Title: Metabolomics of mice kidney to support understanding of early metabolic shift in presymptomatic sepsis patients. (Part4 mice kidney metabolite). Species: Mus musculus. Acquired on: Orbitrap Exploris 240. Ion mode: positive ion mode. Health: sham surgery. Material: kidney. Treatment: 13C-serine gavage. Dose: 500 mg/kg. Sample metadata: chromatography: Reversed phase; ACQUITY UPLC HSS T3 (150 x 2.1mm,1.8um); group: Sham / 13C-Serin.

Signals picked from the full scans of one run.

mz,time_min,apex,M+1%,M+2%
275.222,9.06,7.3e5,-,-
183.174,9.06,2.3e5,-,-
316.321,9.07,2.3e5,-,-
313.274,9.07,1.7e5,-,-
719.492,9.09,7.7e5,43,-
397.237,9.09,6.9e5,-,-
392.281,9.09,5.8e5,-,-
357.245,9.09,4.8e5,-,-
747.509,9.09,3.8e5,-,-
727.479,9.09,3.2e5,-,-
375.255,9.09,2.9e5,-,-
406.297,9.09,2.8e5,-,-
411.253,9.09,2.4e5,-,-
183.102,9.09,2.2e5,-,-
245.100,9.09,2.1e5,-,-
837.387,9.09,2.0e5,-,-
415.248,9.10,3.3e5,-,-
792.200,9.10,2.0e5,-,-
450.825,9.10,1.7e5,-,-
133.086,9.10,1.6e5,-,-
321.167,9.12,6.3e5,-,-
297.082,9.12,5.8e5,-,-
169.086,9.12,1.6e5,-,-
200.201,9.13,1.2e6,-,-
363.320,9.14,5.6e5,-,-
163.112,9.14,2.6e5,-,-
394.280,9.14,1.7e5,-,-
421.323,9.15,6.6e5,-,-
749.453,9.15,4.4e5,-,-
747.615,9.16,5.3e5,-,-
467.205,9.16,3.6e5,-,-
887.481,9.16,3.0e5,-,-
226.951,9.16,2.3e5,-,-
71.085,9.16,1.8e5,-,-
685.436,9.16,1.8e5,-,-
309.204,9.16,1.7e5,-,-
421.223,9.17,1.0e6,-,-
789.204,9.17,8.6e5,-,-
416.268,9.17,8.1e5,-,-
247.227,9.17,8.0e5,-,-
459.179,9.17,7.9e5,-,-
319.284,9.17,7.6e5,-,-
423.242,9.17,5.5e5,-,-
710.785,9.17,2.8e5,-,-
790.093,9.17,2.2e5,-,-
167.107,9.17,1.8e5,-,-
747.667,9.18,7.6e5,-,-
749.718,9.18,3.9e5,-,-
711.832,9.18,2.8e5,-,-
887.355,9.18,2.8e5,142,-
708.985,9.18,2.3e5,-,-
749.770,9.18,2.3e5,-,-
203.128,9.18,1.6e5,-,-
746.774,9.20,1.4e6,-,-
710.484,9.20,5.8e5,-,-
945.177,9.20,5.8e5,-,-
786.980,9.20,3.8e5,-,-
787.204,9.20,3.8e5,-,-
787.649,9.20,2.9e5,-,-
788.872,9.20,2.7e5,-,-
331.284,9.20,1.7e5,-,-
291.253,9.21,1.3e6,20,-
675.511,9.21,9.4e5,-,-
787.705,9.21,8.3e5,-,-
427.267,9.21,6.1e5,-,-
886.728,9.21,5.8e5,-,-
711.881,9.21,5.4e5,-,-
749.979,9.21,4.6e5,-,-
675.845,9.21,4.3e5,-,-
676.652,9.21,4.1e5,-,-
326.378,9.21,4.1e5,-,-
791.257,9.21,4.0e5,-,-
837.620,9.21,3.6e5,-,-
747.983,9.21,3.4e5,-,-
749.192,9.21,3.3e5,-,-
750.610,9.21,3.3e5,-,-
708.587,9.21,2.8e5,-,-
528.411,9.21,2.5e5,-,-
789.541,9.21,2.0e5,-,-
746.827,9.22,1.6e6,-,-
789.315,9.22,7.9e5,-,-
335.279,9.22,5.6e5,-,-
352.306,9.22,5.5e5,-,-
710.235,9.22,5.4e5,-,-
308.280,9.22,5.3e5,-,-
788.428,9.22,4.7e5,124,-
745.457,9.22,4.7e5,-,-
255.232,9.22,4.0e5,-,-
790.756,9.22,3.9e5,164,-
750.506,9.22,3.4e5,-,-
440.358,9.22,3.2e5,-,-
946.841,9.22,3.1e5,-,-
484.385,9.22,2.3e5,-,-
273.185,9.23,1.4e6,-,-
709.136,9.23,1.3e6,-,-
710.383,9.23,7.7e5,-,-
788.372,9.23,7.5e5,-,-
675.366,9.23,7.3e5,-,-
746.300,9.23,6.3e5,-,-
749.243,9.23,6.0e5,-,-
675.797,9.23,6.0e5,-,-
675.606,9.23,5.6e5,-,-
750.454,9.23,4.4e5,-,-
791.145,9.23,4.3e5,-,-
835.685,9.23,4.1e5,-,-
745.509,9.23,3.8e5,-,-
396.332,9.23,3.6e5,-,-
749.666,9.23,3.5e5,-,-
750.770,9.23,3.2e5,-,-
792.201,9.23,3.1e5,-,-
793.424,9.23,3.0e5,-,-
705.684,9.23,2.9e5,-,-
749.822,9.23,2.6e5,-,-
709.185,9.24,1.6e6,30,-
789.149,9.24,1.2e6,-,-
709.536,9.24,1.0e6,-,-
834.511,9.24,1.0e6,-,-
675.749,9.24,7.9e5,-,-
746.248,9.24,7.6e5,-,-
790.977,9.24,7.4e5,-,-
833.983,9.24,7.1e5,-,-
835.627,9.24,6.5e5,-,-
788.318,9.24,6.1e5,-,-
790.922,9.24,5.5e5,-,-
676.508,9.24,5.5e5,-,-
745.616,9.24,4.8e5,-,-
713.031,9.24,4.4e5,-,-
837.564,9.24,4.3e5,-,-
749.034,9.24,4.2e5,-,-
747.037,9.24,3.7e5,-,-
945.108,9.24,3.5e5,193,-
748.772,9.24,3.2e5,-,-
713.080,9.24,2.9e5,-,-
886.417,9.25,1.4e6,-,-
746.352,9.25,1.4e6,-,-
788.205,9.25,1.4e6,-,-
789.260,9.25,1.3e6,31,-
789.371,9.25,9.7e5,53,-
945.310,9.25,6.5e5,90,-
746.932,9.25,6.0e5,-,-
887.666,9.25,6.0e5,-,-
835.744,9.25,5.4e5,-,-
748.982,9.25,5.3e5,-,-
711.932,9.25,4.7e5,-,-
792.256,9.25,4.4e5,-,-
713.180,9.25,4.3e5,-,-
837.506,9.25,3.9e5,-,-
748.037,9.25,3.8e5,-,-
830.097,9.25,3.4e5,-,-
783.982,9.25,3.3e5,-,-
834.921,9.25,3.0e5,-,-
709.436,9.26,1.6e6,46,-
394.280,9.26,1.2e6,-,-
487.231,9.26,1.2e6,22,-
465.249,9.26,9.9e5,-,-
835.511,9.26,9.0e5,-,-
363.311,9.26,8.8e5,-,-
709.636,9.26,8.8e5,57,-
886.166,9.26,8.6e5,65,-
886.105,9.26,7.7e5,153,-
791.032,9.26,7.2e5,72,-
709.034,9.26,6.9e5,-,-
789.093,9.26,6.6e5,89,-
834.627,9.26,6.5e5,-,-
750.558,9.26,5.5e5,-,-
946.645,9.26,5.0e5,-,-
792.144,9.26,4.7e5,-,-
203.086,9.26,4.5e5,-,-
711.980,9.26,4.5e5,-,-
790.536,9.26,4.1e5,109,-
789.484,9.26,4.1e5,-,-
710.583,9.26,4.0e5,-,-
745.930,9.26,3.8e5,-,-
835.806,9.26,3.7e5,-,-
712.231,9.26,3.7e5,-,-
503.206,9.26,3.6e5,-,-
271.227,9.26,3.4e5,-,-
749.139,9.26,3.1e5,-,-
711.534,9.26,3.1e5,122,-
742.930,9.26,2.9e5,-,-
830.034,9.26,2.2e5,-,-
747.668,9.27,1.3e6,-,-
675.701,9.27,1.3e6,-,-
886.542,9.27,1.2e6,70,-
675.557,9.27,1.2e6,-,-
945.377,9.27,1.1e6,-,-
292.248,9.27,1.0e6,-,-
675.653,9.27,9.7e5,-,-
837.447,9.27,8.7e5,-,-
790.811,9.27,7.2e5,-,-
945.707,9.27,6.3e5,55,-
712.130,9.27,5.8e5,-,-
749.506,9.27,5.6e5,-,-
318.245,9.27,5.4e5,-,-
787.037,9.27,5.2e5,-,-
712.083,9.27,5.0e5,-,-
95.085,9.27,5.0e5,-,-
109.101,9.27,4.9e5,-,-
835.922,9.27,4.6e5,-,-
790.425,9.27,4.1e5,-,-
415.210,9.27,4.1e5,-,-
674.748,9.27,3.9e5,-,-
323.200,9.27,3.8e5,-,-
946.776,9.27,3.7e5,-,-
787.089,9.27,3.5e5,-,-
201.185,9.27,3.5e5,-,-
836.801,9.27,3.4e5,-,-
748.405,9.27,3.4e5,-,-
306.264,9.27,3.2e5,-,-
745.774,9.27,3.2e5,-,-
709.687,9.27,3.2e5,-,-
834.452,9.28,1.6e6,48,-
886.229,9.28,1.3e6,-,-
787.761,9.28,1.3e6,127,-
709.486,9.28,1.2e6,-,-
945.243,9.28,1.2e6,-,-
709.085,9.28,1.1e6,52,-
746.880,9.28,9.9e5,-,-
747.877,9.28,9.5e5,-,-
747.825,9.28,8.9e5,50,-
887.729,9.28,6.8e5,-,-
945.508,9.28,6.7e5,-,-
836.682,9.28,6.6e5,-,-
792.976,9.28,6.2e5,-,-
747.931,9.28,6.2e5,73,-
749.295,9.28,5.6e5,-,-
837.388,9.28,4.8e5,-,-
945.577,9.28,4.7e5,73,-
838.566,9.28,3.9e5,-,-
790.146,9.28,3.3e5,-,-
833.923,9.28,3.2e5,-,-
886.478,9.29,1.2e6,-,-
268.227,9.29,9.2e5,-,-
191.179,9.29,8.7e5,-,-
887.602,9.29,7.2e5,-,-
790.646,9.29,5.9e5,58,-
834.687,9.29,5.8e5,-,-
233.190,9.29,4.0e5,-,-
708.488,9.29,3.9e5,-,-
836.860,9.29,3.7e5,-,-
790.202,9.29,3.7e5,-,-
836.744,9.29,3.5e5,-,-
787.650,9.29,3.3e5,-,-
834.098,9.31,1.3e6,-,-
835.569,9.31,4.9e5,-,-
887.790,9.31,2.9e5,-,-
373.306,9.32,5.6e5,-,-
834.040,9.33,9.8e5,-,-
749.402,9.33,6.0e5,-,-
710.284,9.33,5.2e5,-,-
749.244,9.33,4.2e5,-,-
749.665,9.33,3.5e5,-,-
835.860,9.33,2.9e5,-,-
710.738,9.33,2.4e5,-,-
429.319,9.34,7.1e5,-,-
531.258,9.34,6.4e5,-,-
747.983,9.34,3.9e5,-,-
837.331,9.34,3.2e5,-,-
837.740,9.34,2.8e5,-,-
637.469,9.35,2.6e5,-,-
791.089,9.36,2.0e5,-,-
387.274,9.37,5.4e5,-,-
749.137,9.37,1.9e5,-,-
269.210,9.39,2.0e5,-,-
136.022,9.39,1.7e5,-,-
395.277,9.39,1.6e5,-,-
473.345,9.40,2.2e5,-,-
548.347,9.41,1.6e6,27,-
405.285,9.42,8.3e5,20,-
344.226,9.42,4.0e5,-,-
407.294,9.42,2.6e5,-,-
416.354,9.42,2.3e5,-,-
271.227,9.42,2.0e5,-,-
271.190,9.44,4.7e5,-,-
293.172,9.44,1.7e5,-,-
739.606,9.45,1.4e6,46,13
390.358,9.45,6.9e5,22,-
719.445,9.45,2.4e5,106,-
371.327,9.46,1.3e6,24,-
697.432,9.46,4.7e5,75,-
402.339,9.46,4.3e5,25,-
709.085,9.46,2.4e5,-,-
364.227,9.46,2.3e5,-,-
393.309,9.46,2.2e5,-,-
335.279,9.46,1.6e5,-,-
267.268,9.47,4.6e5,-,-
592.373,9.48,1.4e6,34,-
675.419,9.48,6.2e5,89,-
631.393,9.49,1.2e6,75,-
653.406,9.49,8.0e5,84,-
601.440,9.50,2.0e5,-,-
609.380,9.51,1.5e6,65,-
636.399,9.52,1.2e6,35,-
258.243,9.52,9.1e5,-,-
615.456,9.52,3.0e5,60,-
660.489,9.52,2.2e5,-,-
572.437,9.54,3.5e5,-,-
616.463,9.54,3.4e5,-,-
425.215,9.56,1.1e6,24,-
107.070,9.56,1.0e6,-,-
329.160,9.56,9.4e5,17,-
269.209,9.56,3.1e5,-,-
280.225,9.56,2.9e5,-,-
264.253,9.56,2.6e5,-,-
361.222,9.56,2.1e5,-,-
680.426,9.57,8.5e5,38,-
600.468,9.57,6.2e5,36,-
484.385,9.57,3.8e5,-,-
528.411,9.57,3.4e5,-,-
579.427,9.57,1.8e5,-,-
440.358,9.58,5.0e5,-,-
494.324,9.58,1.7e5,-,-
291.253,9.59,1.2e6,18,-
396.332,9.59,5.6e5,-,-
335.279,9.59,5.2e5,-,-
308.280,9.59,4.9e5,-,-
352.306,9.59,4.8e5,-,-
281.247,9.59,1.9e5,-,-
433.777,9.59,1.9e5,-,-
477.301,9.60,1.6e6,56,-
284.331,9.60,7.2e5,24,-
936.569,9.60,3.8e5,71,-
644.494,9.60,2.1e5,-,-
330.337,9.61,6.1e5,25,-
724.452,9.61,4.6e5,40,-
285.206,9.62,1.4e6,16,-
455.288,9.62,1.0e6,53,-
892.543,9.62,6.9e5,68,23
341.172,9.62,3.1e5,-,-
768.479,9.63,1.7e5,-,-
848.516,9.64,1.0e6,74,16
433.275,9.64,3.9e5,-,-
804.490,9.65,1.2e6,54,17
422.311,9.65,1.0e6,23,-
375.290,9.65,3.7e5,44,-
387.274,9.65,2.1e5,-,-
452.280,9.65,2.0e5,-,-
241.216,9.65,1.8e5,-,-
320.243,9.65,1.8e5,-,-
405.285,9.66,9.2e5,20,-
746.563,9.66,2.4e5,-,-
298.347,9.66,1.6e5,-,-
395.277,9.66,1.6e5,-,-
760.464,9.68,1.4e6,44,13
397.305,9.68,2.6e5,-,-
593.944,9.68,1.9e5,-,-
694.496,9.68,1.7e5,-,-
217.143,9.69,1.6e6,12,-
203.128,9.69,1.6e6,11,-
716.437,9.69,1.3e6,48,12
185.117,9.69,9.7e5,-,-
231.159,9.69,7.1e5,-,-
325.178,9.69,2.2e5,-,-
139.112,9.69,2.2e5,-,-
199.133,9.69,1.8e5,-,-
318.264,9.70,5.4e5,-,-
672.411,9.71,1.1e6,44,10
628.385,9.72,8.0e5,37,-
310.208,9.73,3.6e5,-,-
584.358,9.74,5.4e5,37,-
372.348,9.74,3.2e5,-,-
394.330,9.74,2.8e5,-,-
496.306,9.74,2.7e5,-,-
177.112,9.74,1.9e5,-,-
444.362,9.75,4.5e5,33,-
540.332,9.75,3.3e5,48,-
593.443,9.75,2.9e5,-,-
449.318,9.75,2.1e5,-,-
343.296,9.79,2.3e5,-,-
267.194,9.80,2.0e5,-,-
406.121,9.81,2.4e5,-,-
227.201,9.82,3.0e5,-,-
209.190,9.82,1.7e5,-,-
214.217,9.86,2.6e5,-,-
383.141,9.86,1.6e5,-,-
301.238,9.88,1.6e5,-,-
343.332,9.91,7.1e5,21,-
289.237,9.93,1.8e5,-,-
243.195,9.96,2.0e5,-,-
412.379,9.96,1.9e5,-,-
329.211,9.96,1.8e5,-,-
127.112,9.96,1.7e5,-,-
356.352,9.96,1.6e5,-,-
285.242,9.97,3.2e5,-,-
590.322,9.97,2.5e5,-,-
571.429,9.97,2.3e5,-,-
570.422,9.98,1.7e5,-,-
526.395,9.98,1.6e5,49,-
463.131,9.99,1.3e6,38,26
371.101,9.99,4.6e5,28,-
480.157,9.99,3.6e5,43,-
445.120,9.99,3.3e5,39,-
297.083,9.99,3.2e5,-,-
223.064,9.99,2.5e5,-,-
167.055,9.99,1.9e5,-,-
566.322,10.03,2.4e5,-,-
542.322,10.04,3.1e5,-,-
353.230,10.05,3.5e5,-,-
332.251,10.05,2.3e5,-,-
367.252,10.05,2.2e5,-,-
